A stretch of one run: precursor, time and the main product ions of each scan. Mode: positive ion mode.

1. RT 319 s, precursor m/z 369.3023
95.0890:10000
123.1177:5333
149.1353:5333
181.0486:7554
191.1743:10000
242.1443:5554
295.1286:6220
298.3450:4444
301.7631:4667
320.2627:4667
324.3293:4444
325.2147:6220
366.6688:3556
367.2407:7333

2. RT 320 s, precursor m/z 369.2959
81.0700:697
123.0450:734
124.1218:422
183.1659:642
188.0564:605
215.1891:404
339.1780:660
367.2066:807
369.2962:10000

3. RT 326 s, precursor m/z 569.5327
101.0661:195
128.1151:227
179.0645:169
188.1076:295
231.0547:190
235.2053:216
239.0834:185
263.1636:211
295.1540:253
295.2882:511
296.2346:227
296.2838:216
300.3110:190
317.2475:185
317.2829:211
337.1721:385
367.1902:190
399.1164:179
407.3325:169
417.3748:248
461.4051:206
491.3792:211
497.3615:222
525.3033:179
525.3275:306
526.3216:248
529.2899:179
531.4203:274
544.3129:200
545.1074:179
547.3199:216
551.5272:833
552.5302:659
553.5259:222
566.5805:538
569.5348:10000

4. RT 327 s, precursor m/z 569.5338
129.0669:286
137.0153:307
198.1836:286
249.1131:425
275.9024:216
282.1194:314
283.2765:356
299.3147:244
310.3142:237
313.3027:265
366.7463:223
370.1875:265
381.1891:230
384.7658:258
390.3403:237
414.7695:216
483.4240:216
504.3757:272
506.3138:244
513.4199:223
515.4461:411
517.7320:244
523.1667:258
527.3087:342
531.3422:230
531.4383:446
535.3410:244
551.5035:272
552.5223:544
554.5216:216
555.4473:397
566.5722:537
567.3995:1373
567.4669:384
567.5198:258
569.5342:10000

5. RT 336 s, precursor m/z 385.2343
151.1485:693
160.9133:519
161.1357:736
184.0726:844
185.0431:476
217.0338:757
237.2673:693
288.1260:411
313.1561:498
322.3270:606
336.9404:368
338.3506:454
340.1848:671
383.1628:454
383.2919:1515
385.2380:10000

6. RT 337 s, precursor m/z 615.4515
163.1452:298
164.9645:421
167.9400:462
181.1177:421
206.1906:308
207.1012:370
252.8647:339
263.2318:349
281.2514:915
282.9026:401
292.2529:360
299.2561:473
300.2624:873
323.2636:308
335.2216:760
337.2372:308
349.0031:493
369.3486:329
373.9510:349
381.2769:339
394.1695:442
399.1897:504
481.2356:452
484.2533:380
492.1193:329
526.4760:442
574.2663:452
575.3231:329
577.3523:329
579.3594:370
599.4690:493
612.4291:658
612.5438:720
613.2474:339
613.4487:884
615.4579:10000

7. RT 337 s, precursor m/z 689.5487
82.9413:735
149.1339:469
155.0021:531
184.0732:10000
185.0834:551
186.0714:735
190.9043:714
196.0714:735
205.0205:878
223.1021:939
267.0021:551
279.0541:673
300.8551:571
302.8049:755
342.7525:653
350.1078:816
381.3017:612
391.1546:510
411.8231:510
419.2810:776
457.1035:857
463.3110:551
504.0938:510
520.3471:1470
525.4091:531
527.4337:531
564.8436:694
565.2834:551
581.1791:612
598.9817:694
615.0474:531
629.1895:857
633.4048:510
669.4071:612
686.3732:592
686.4363:1919

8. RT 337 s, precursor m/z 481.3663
82.9456:312
132.9863:339
170.9927:241
186.9493:312
201.0147:339
227.0678:232
235.1326:331
245.2269:152
263.2440:250
265.1010:321
268.8765:188
314.9685:277
315.3172:196
327.8902:179
355.2600:295
405.2888:268
411.3671:205
417.2097:366
418.8683:331
436.9774:402
439.3281:312
444.3905:170
445.3666:268
449.3828:348
461.3252:250
479.2198:277
481.3652:10000

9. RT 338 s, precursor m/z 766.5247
101.0774:1207
164.0100:866
173.0967:787
184.0711:1417
187.1488:1024
229.1946:814
300.0976:840
325.1406:866
330.2737:814
331.2758:971
339.2954:2126
346.0032:945
385.2780:866
387.2876:892
440.0411:866
455.3055:1024
464.2367:866
468.0982:840
562.9577:840
575.1835:735
622.5273:1129
623.5048:2678
624.5140:1864
625.5203:10000
626.5224:5273
627.5424:1575
627.6323:709
641.8434:735
645.0774:840
665.3077:1260
668.6250:840
680.5378:761
682.0127:709
741.9682:814
762.5000:866
764.5225:709

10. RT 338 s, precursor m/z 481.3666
123.1189:318
136.0995:265
161.1341:318
196.0665:283
238.8729:230
285.9323:327
334.0815:353
363.1690:309
410.8145:150
421.1042:424
433.3540:186
437.1764:177
445.4001:212
463.2837:221
464.3875:362
465.0411:221
474.3002:265
478.2897:274
478.3821:238
479.2164:247
479.2650:424
481.3675:10000

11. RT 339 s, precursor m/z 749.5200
81.0697:769
93.0701:673
131.0857:817
159.1193:793
161.0964:1082
163.1490:793
184.0724:5166
191.9025:673
195.0341:769
221.1321:697
225.2217:793
239.1748:914
281.2856:889
333.3172:1130
345.9915:1058
364.2134:938
364.2675:3799
366.2653:1154
385.2751:10000
386.2795:1010
392.1722:721
395.2835:673
453.3301:769
480.4105:1082
497.1584:889
576.2598:745
585.4117:697
607.5152:2861
608.5322:1322
608.6074:793
611.5172:769
628.3596:697
664.0476:914
669.5634:769
709.3832:1298
746.6039:1322

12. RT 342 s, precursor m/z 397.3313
111.1145:909
174.9917:859
176.0278:1212
192.8414:833
205.1168:757
213.0406:833
232.1216:859
249.1886:707
284.8127:884
313.8162:404
316.0962:1364
341.1926:909
354.2824:985
358.2542:1161
379.3102:581
380.3088:1010
381.3176:732
384.3279:530
395.2351:707
395.3157:454
397.3294:10000

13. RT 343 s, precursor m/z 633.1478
169.0513:431
208.0410:220
208.0630:312
223.0633:220
240.0672:247
242.9747:367
291.1966:257
299.2502:312
300.0581:229
317.2451:247
333.1336:257
333.3137:220
352.8196:302
355.0632:357
357.0627:733
371.1081:229
373.1139:623
374.1024:495
375.1217:440
382.3072:293
429.0915:220
439.3311:293
442.9742:229
445.1362:238
446.1373:513
446.9524:247
449.3593:321
457.3139:257
495.3817:229
565.5071:376
572.2859:229
576.5168:229
618.7502:238
629.4609:266
631.3792:541
633.1511:10000

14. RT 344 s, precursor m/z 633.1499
153.1234:182
215.1793:210
219.0657:204
223.0699:210
229.0169:188
266.9991:210
268.9943:193
274.0877:177
283.0456:320
285.0025:221
285.9966:188
298.0854:337
299.0763:392
326.9908:232
333.0663:188
349.1807:188
354.1751:182
355.0722:215
357.0036:282
357.0738:657
358.0627:182
371.1038:784
372.0992:607
373.1013:850
374.1015:547
376.1163:221
430.0949:182
434.2037:188
447.1209:254
449.0946:237
529.2841:204
626.5151:199
631.3184:287
631.3912:254
631.4697:243
633.1515:10000

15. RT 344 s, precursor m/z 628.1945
197.0780:845
199.0034:918
201.0184:845
209.1167:773
223.0606:3550
224.0661:1666
225.0371:2319
245.0628:773
266.9969:1281
269.2285:822
281.0537:1763
285.0068:1594
297.0822:2585
299.0592:2463
300.0612:1281
331.1138:1256
341.0220:1160
343.0185:1039
355.0678:10000
356.0733:2102
357.0729:1522
358.0787:1135
359.0294:1160
359.2196:1039
371.1039:9395
372.1066:1425
373.1099:1908
373.2001:1377
391.2023:2029
430.0890:1691
445.0877:942
445.1236:2053
446.1183:1135
593.1906:870
625.4214:894
626.3976:991

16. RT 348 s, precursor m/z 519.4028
143.0772:706
150.1000:598
171.1208:506
186.0069:429
232.8690:522
237.1885:522
239.1654:7456
240.1651:1411
245.1452:491
280.1778:522
285.1257:399
293.2195:721
303.2377:1151
304.2420:798
305.2473:644
321.2440:1610
324.2620:491
372.3566:399
373.2750:598
389.3454:399
416.3636:491
437.0889:613
441.1108:598
447.9197:414
459.4232:828
469.4098:429
474.1901:491
476.7681:429
491.2846:445
495.1474:583
501.3916:429
503.4058:644
516.3989:491
517.3224:414
517.3937:1626
519.4040:10000

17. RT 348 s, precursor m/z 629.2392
147.0047:1501
153.0035:991
183.9812:1118
202.9122:895
233.0494:895
249.0695:831
251.0966:895
270.2532:703
281.2545:767
285.1067:1342
299.1365:1661
300.0692:767
301.1093:1406
323.1451:767
331.1006:10000
332.1212:1310
334.2153:831
343.1020:4951
351.2200:671
369.1414:831
371.0991:3643
371.2171:895
396.3415:1438
421.0574:958
457.2505:799
464.3599:703
531.2793:1118
551.3129:799
553.3011:1150
615.4484:1054
615.4937:831
626.4473:862
627.3427:735
627.3936:767
627.5154:1182
629.2355:5366

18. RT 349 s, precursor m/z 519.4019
80.9441:1102
125.1395:964
153.1261:744
168.0935:688
226.1212:771
235.1607:1157
237.1451:1625
237.1810:688
239.1639:7383
240.1663:3389
293.2121:771
296.9314:1047
301.2218:826
303.2330:6860
322.2453:881
343.8792:854
351.1577:799
355.1149:1074
375.2450:881
380.2704:744
383.0122:964
386.3763:606
388.9610:744
437.0886:661
443.1125:854
465.0322:937
472.3617:717
475.2404:937
476.4116:717
487.4102:606
489.3326:634
495.1581:634
504.4163:717
505.4265:1267
517.3729:3057
519.4067:10000

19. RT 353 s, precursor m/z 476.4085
174.0049:523
198.0562:1309
237.0527:523
251.0463:552
320.8384:523
339.2176:959
346.7782:930
347.7784:785
349.8574:727
361.1929:610
363.1573:1163
363.1814:1017
373.2195:930
411.9728:640
413.2738:727
417.2543:843
429.3695:727
432.3391:814
443.3093:988
456.3721:581
458.3749:581
459.4340:1105
474.4204:872
476.4138:10000

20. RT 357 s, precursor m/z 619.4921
125.9886:378
173.0631:263
189.0847:271
212.9745:263
227.9262:436
247.9444:345
254.9294:551
275.9132:321
282.2639:296
284.8167:288
289.9326:288
290.9250:625
292.9427:321
295.0821:271
314.9458:321
331.9502:987
333.9512:362
337.2361:469
339.2506:4111
340.2536:337
357.1443:288
375.9651:263
380.7304:296
393.9610:535
413.9810:641
415.9674:452
457.9727:296
475.9990:485
477.9826:1259
520.0082:469
539.9988:2328
558.0120:1176
616.3898:329
616.4628:617
617.4744:3306
619.4890:10000

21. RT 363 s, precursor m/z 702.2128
167.1138:1215
175.1535:1005
177.1040:795
184.0784:2827
198.8815:841
207.0286:1613
213.0048:958
223.0674:3247
224.8789:1028
226.0441:1262
241.0706:888
267.0032:1565
281.0515:3293
290.9704:981
297.0804:1355
298.0789:771
299.0632:1682
301.0670:1449
308.8230:911
324.9906:1355
342.0140:1262
355.0700:4929
356.0718:2710
359.0276:2360
360.0254:1426
369.3663:841
371.1037:10000
372.0592:1191
372.1018:3879
373.1044:1262
402.9841:841
429.0892:4438
445.1172:4158
447.1188:1869
522.7041:1028
559.5223:771

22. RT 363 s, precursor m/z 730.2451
158.9648:492
184.0734:10000
184.8898:668
235.0534:756
294.9372:949
296.0964:615
317.9900:404
357.3829:439
362.2653:650
362.2852:879
363.2755:580
364.2729:615
381.1902:914
410.7605:404
419.1688:404
444.8463:422
452.9585:475
456.7259:439
468.3092:457
468.7765:439
470.3680:562
504.7048:562
511.2947:422
575.4905:457
605.4482:439
614.4534:580
685.4260:1037
686.4326:1371
693.4319:580
706.7355:650

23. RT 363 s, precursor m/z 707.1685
184.0727:222
207.0322:230
223.0614:722
235.1482:137
244.9216:181
266.9979:133
281.0508:311
297.0795:190
299.0742:395
300.0707:274
344.7718:169
355.0797:532
356.0741:145
357.0584:137
371.1050:480
372.1017:629
373.1071:641
373.8112:145
374.1014:186
375.1194:190
375.2936:141
411.1828:165
420.2935:133
430.0985:230
431.0948:335
434.0981:246
446.1335:137
447.1143:685
448.1193:190
506.3475:153
541.0294:210
613.5664:169
644.4502:145
663.4614:198
667.5620:137
707.1688:10000

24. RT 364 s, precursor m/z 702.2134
149.0473:1888
167.0527:1100
184.0739:3008
206.8902:830
207.0338:768
214.1342:830
221.0872:851
223.0586:1494
225.0421:1204
226.0439:996
239.0979:747
267.0009:1328
281.0537:1951
283.0340:830
285.0102:3672
297.0851:1598
299.0634:1660
300.0589:2034
309.0383:809
341.0139:768
342.0212:934
355.0668:5869
356.0847:2054
357.0645:955
359.0312:3049
360.0254:1287
371.1015:10000
372.1034:4170
373.1011:3589
429.0882:2842
430.0880:1121
445.1224:4565
446.1222:2345
447.1111:1556
559.5274:747
698.4568:789

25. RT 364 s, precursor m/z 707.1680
167.1022:262
184.0698:1415
185.0755:439
190.8995:325
210.9089:191
219.1763:191
223.0678:198
225.0577:354
267.0005:354
268.0021:240
299.0829:580
340.0455:219
343.0113:226
355.3684:205
357.0663:622
361.0368:283
371.0933:226
372.0925:290
373.1023:622
377.2328:240
400.7965:219
412.7708:191
429.0816:283
431.0839:304
436.9787:191
441.8409:198
445.1276:226
447.1169:240
459.5133:219
490.8584:191
491.9550:205
644.0167:318
684.8479:191
687.9787:226
705.5851:233
707.1711:10000

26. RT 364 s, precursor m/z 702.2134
149.0452:2510
184.0728:10000
185.0766:3022
207.0330:1362
223.0610:2808
225.0752:1660
227.0573:1617
266.9955:1575
281.0533:2852
286.0073:1447
287.0049:2128
297.0904:3022
298.0872:1362
299.0562:2725
341.0188:2554
344.0135:1532
344.7659:1617
355.0710:6470
371.1032:7319
372.0955:2426
377.0074:1744
427.2195:1575
429.0881:3831
431.0843:1744
433.3672:1744
438.7112:1958
444.9747:1532
445.1307:1830
446.1243:2766
447.1060:2085
495.7504:1404
583.4402:1447
604.0219:1320
655.7284:1447
663.1840:1617
698.4418:3660

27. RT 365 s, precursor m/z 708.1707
90.9758:518
132.9869:750
140.9037:625
173.0823:464
184.0723:1660
190.9015:964
282.0447:572
357.0760:750
359.0575:661
378.3702:625
401.2820:768
434.0970:643
434.9981:625
443.8386:500
459.2254:446
493.8062:482
497.2749:750
523.0856:607
538.9835:500
540.0673:518
543.2071:589
552.3589:464
569.3798:679
578.6594:607
586.5220:464
634.4200:446
652.5485:1018
663.4506:1035
688.0250:554
689.0330:500
704.4066:643
704.5306:1160
705.4342:572
705.5299:696
705.7332:482
708.1671:10000

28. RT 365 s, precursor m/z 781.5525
184.0732:10000
185.0789:511
781.5567:1913

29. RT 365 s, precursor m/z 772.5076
107.9691:5107
146.9829:2873
164.0059:4576
175.1458:2873
177.0017:2766
184.0714:9258
189.1689:4044
202.8966:2341
222.8773:2873
272.9756:2766
308.8127:3193
309.1329:2766
346.7869:2873
360.2588:2766
361.2686:3512
385.2843:4790
423.0237:3937
476.0717:2766
488.2175:2446
516.7195:3193
548.4176:2446
592.6050:4256
599.3832:2661
619.4932:3617
631.5095:4044
633.5627:2661
635.5403:4044
728.9913:3724
729.4877:10000
731.4652:2661
766.2756:2661
768.4841:5000
768.8510:2446
769.4717:2554
769.5473:2446
770.5198:4256

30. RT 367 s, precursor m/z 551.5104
80.8994:3187
80.9466:2125
82.9424:2302
111.1208:5133
140.8880:2833
156.1334:2125
256.2666:2920
279.2841:2479
280.2640:3805
282.2788:10000
285.2693:2920
295.2715:2302
296.2545:5045
299.7259:2302
317.9069:4071
340.7808:3010
341.8038:2213
344.7775:2036
347.9162:3630
370.8192:2213
386.2649:3805
416.3646:2125
422.0424:2479
427.3387:2479
440.7489:3451
446.7195:2390
468.4282:2390
483.4417:2125
485.3194:3984
485.6934:2833
487.2262:2833
500.4742:2390
517.4674:4250
533.4434:2567
549.3086:2656
549.4703:3010

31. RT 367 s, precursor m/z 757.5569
184.0434:500
184.0739:10000
208.8931:500
313.2045:516
332.0958:629
345.9977:468
351.9001:645
355.0191:532
365.2850:452
381.7886:403
385.2685:565
402.7356:548
423.1208:452
464.3271:419
479.3491:403
547.9083:581
643.4345:435
666.5594:597
686.4017:516
754.5150:419
757.5622:1710

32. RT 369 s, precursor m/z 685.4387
184.0739:2659
190.9011:795
253.0801:767
259.1269:959
269.1394:795
285.8191:1069
335.2867:959
344.7732:603
360.0101:575
367.7712:795
369.7483:1096
402.7143:466
434.6974:767
460.3796:521
546.7470:850
549.5545:959
553.3868:657
558.5826:548
586.0521:850
604.2510:438
618.4420:767
620.0243:1041
621.9938:466
625.1611:548
631.7839:822
647.4381:767
651.1018:822
679.3530:603
681.5783:1288
682.4216:767
683.0605:1069
683.5370:876
685.4368:10000

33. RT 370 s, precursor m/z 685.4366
184.0738:1254
190.9018:898
249.1122:559
267.1286:559
268.2351:593
280.8890:339
305.8666:932
334.0078:526
346.7884:542
346.8820:475
358.7570:390
368.9239:746
381.1828:576
543.4658:305
548.7518:407
550.8836:492
558.8549:339
573.0131:322
598.3784:305
600.2231:356
602.6959:627
608.7541:475
619.3969:271
622.9320:288
623.4755:271
638.8826:407
641.5109:407
641.5665:407
642.4544:288
667.0323:475
668.4760:407
669.2952:339
683.4219:458
683.4927:373
685.4360:10000

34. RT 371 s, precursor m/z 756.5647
126.0255:531
146.9857:634
184.0737:10000
206.0721:514
247.1074:753
283.1103:445
299.0624:411
330.2807:428
362.2916:479
363.8157:479
366.2659:634
418.9885:582
441.6789:565
460.8285:445
475.1768:462
485.2691:428
522.3728:565
525.4281:616
525.7950:411
529.3038:462
551.3315:531
556.0125:651
570.4356:565
594.2346:582
594.4001:788
613.5240:634
614.5298:462
641.4703:497
677.2926:479
712.3707:411
731.9651:479
754.5492:462
754.5988:856
756.5551:2842

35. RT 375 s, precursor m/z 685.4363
82.9441:65
83.0867:74
184.0762:82
188.9057:51
190.9041:97
191.9041:61
245.1744:80
251.1237:61
277.1421:67
286.0934:53
294.8687:65
330.9560:55
349.7847:53
371.3540:74
378.0138:88
381.1926:80
413.2863:59
429.0812:80
464.6988:88
473.6922:53
517.7131:53
518.3519:74
519.0060:76
523.2896:76
605.9769:72
614.9826:51
628.8817:70
632.0370:68
646.8299:59
665.4686:133
674.6629:82
683.4241:99
685.4362:10000

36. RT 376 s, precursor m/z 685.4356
80.9476:52
685.4355:10000

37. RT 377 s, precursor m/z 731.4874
132.9861:660
148.9442:820
184.0715:4402
188.0770:535
241.1922:517
250.9841:517
267.1404:570
282.0728:464
350.9891:695
371.3708:641
407.0010:446
427.2470:446
429.1708:446
437.1988:410
445.1859:499
450.9324:606
468.3051:410
554.4673:428
562.4165:446
617.4169:464
664.4769:410
673.1429:464
685.4443:1088
686.4419:7935
686.5060:1052
687.4440:10000
688.4520:1854
690.2888:553
698.4883:713
699.5130:428
727.5717:624
728.4634:731
729.0012:802
729.2516:677

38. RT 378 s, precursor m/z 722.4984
551.3314:584
607.3950:641
663.4572:1405
664.4574:627
685.4383:10000
686.4360:2466

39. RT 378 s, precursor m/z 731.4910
85.0987:729
184.0734:4355
190.9072:837
284.8144:622
286.9634:665
310.8364:1094
328.7254:622
344.0175:536
355.9951:708
359.1661:729
361.1659:644
368.7914:536
381.1843:515
398.1610:493
398.7470:536
398.8293:493
408.2526:987
416.1581:1094
450.3090:601
488.7814:665
563.9184:901
584.6575:751
652.4640:515
665.4860:708
685.2672:472
685.4263:472
686.4385:7104
686.4995:1180
687.4395:10000
688.4477:2832
689.4603:1073
696.8636:687
714.0264:687
727.5078:493
728.5972:580
731.4973:1137

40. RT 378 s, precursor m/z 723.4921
495.2616:420
551.3315:403
552.3301:420
607.3906:539
608.3953:448
663.4587:1091
685.4369:10000
686.4423:3411
687.4384:714

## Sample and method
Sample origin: Homo sapiens
Instrument: maXis
Study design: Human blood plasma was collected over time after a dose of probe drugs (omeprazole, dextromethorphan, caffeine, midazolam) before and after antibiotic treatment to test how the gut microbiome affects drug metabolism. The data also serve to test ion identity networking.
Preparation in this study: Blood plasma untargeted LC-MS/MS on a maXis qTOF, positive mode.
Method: LC-MS/MS positive mode maXis
Material: blood plasma
Clinical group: after antibiotics
Treatment: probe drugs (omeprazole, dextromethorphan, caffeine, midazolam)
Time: 240 min after dosing
Dataset: INN - Drug Metabolism Blood
Tags: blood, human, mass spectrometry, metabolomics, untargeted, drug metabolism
